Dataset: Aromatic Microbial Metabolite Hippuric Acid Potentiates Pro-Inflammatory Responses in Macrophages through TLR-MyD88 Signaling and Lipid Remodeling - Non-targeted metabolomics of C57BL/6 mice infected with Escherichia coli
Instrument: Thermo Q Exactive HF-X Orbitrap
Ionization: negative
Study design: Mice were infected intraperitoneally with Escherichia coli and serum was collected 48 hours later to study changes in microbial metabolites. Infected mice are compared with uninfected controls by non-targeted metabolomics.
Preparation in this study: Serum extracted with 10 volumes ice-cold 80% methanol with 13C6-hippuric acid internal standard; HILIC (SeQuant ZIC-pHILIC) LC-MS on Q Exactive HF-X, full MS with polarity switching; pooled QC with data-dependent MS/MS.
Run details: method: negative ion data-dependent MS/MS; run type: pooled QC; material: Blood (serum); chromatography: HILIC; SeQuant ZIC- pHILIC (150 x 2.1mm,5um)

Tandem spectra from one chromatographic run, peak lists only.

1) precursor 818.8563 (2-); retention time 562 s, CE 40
mass: 127.0514; 128.0358; 184.0737; 264.0631; 398.1703; 787.8400; 800.8479; 809.8521; 810.3527; 818.8566
Height: 340; 170; 123; 130; 150; 104; 193; 1000; 103; 990

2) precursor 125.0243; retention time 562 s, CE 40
mass: 57.7478; 58.0002; 64.4374; 74.4037; 109.2641
Height: 1000; 827; 944; 843; 950

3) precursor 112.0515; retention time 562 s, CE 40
mass: 50.3122; 75.4637; 112.0517
Height: 124; 107; 1000

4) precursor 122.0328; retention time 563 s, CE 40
mass: 50.8906; 58.7633; 64.1636; 80.3809; 94.0300; 110.0149
Height: 260; 290; 275; 246; 1000; 253

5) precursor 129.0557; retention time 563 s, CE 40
mass: 52.2502; 68.7786; 70.4243; 85.0293
Height: 844; 821; 728; 1000

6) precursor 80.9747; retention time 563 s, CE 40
mass: 62.9640; 78.9591; 80.9747
Height: 63; 1000; 850

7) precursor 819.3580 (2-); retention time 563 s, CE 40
mass: 127.0514; 128.0354; 184.0728; 264.0632; 398.1682; 800.8442; 801.3466; 809.8516; 810.3519; 819.3575
Height: 393; 174; 153; 194; 161; 144; 173; 631; 1000; 993

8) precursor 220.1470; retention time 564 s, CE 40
mass: 55.0363; 55.0442; 62.9639; 78.9592; 116.9285; 121.1584; 148.0528; 177.1280; 205.1234; 220.1470
Height: 10; 10; 22; 16; 13; 9; 65; 10; 282; 1000

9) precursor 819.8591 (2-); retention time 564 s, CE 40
mass: 127.0512; 128.0354; 184.0731; 282.0748; 788.3328; 801.3432; 801.8476; 810.3540; 810.8530; 819.8589
Height: 382; 177; 162; 121; 118; 146; 171; 693; 1000; 897

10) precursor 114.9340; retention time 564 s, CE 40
mass: 59.0138; 71.0502; 97.9313; 114.9341
Height: 91; 56; 327; 1000

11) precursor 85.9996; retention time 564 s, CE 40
mass: 50.2172; 61.8090; 70.9029; 77.1636; 85.9996
Height: 52; 50; 51; 53; 1000

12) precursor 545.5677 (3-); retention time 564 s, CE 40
mass: 117.5978; 124.3701; 127.0513; 179.0820; 182.4920; 187.1838; 219.2526; 233.7381; 250.7007; 708.7263
Height: 723; 790; 1000; 745; 660; 795; 876; 913; 795; 853
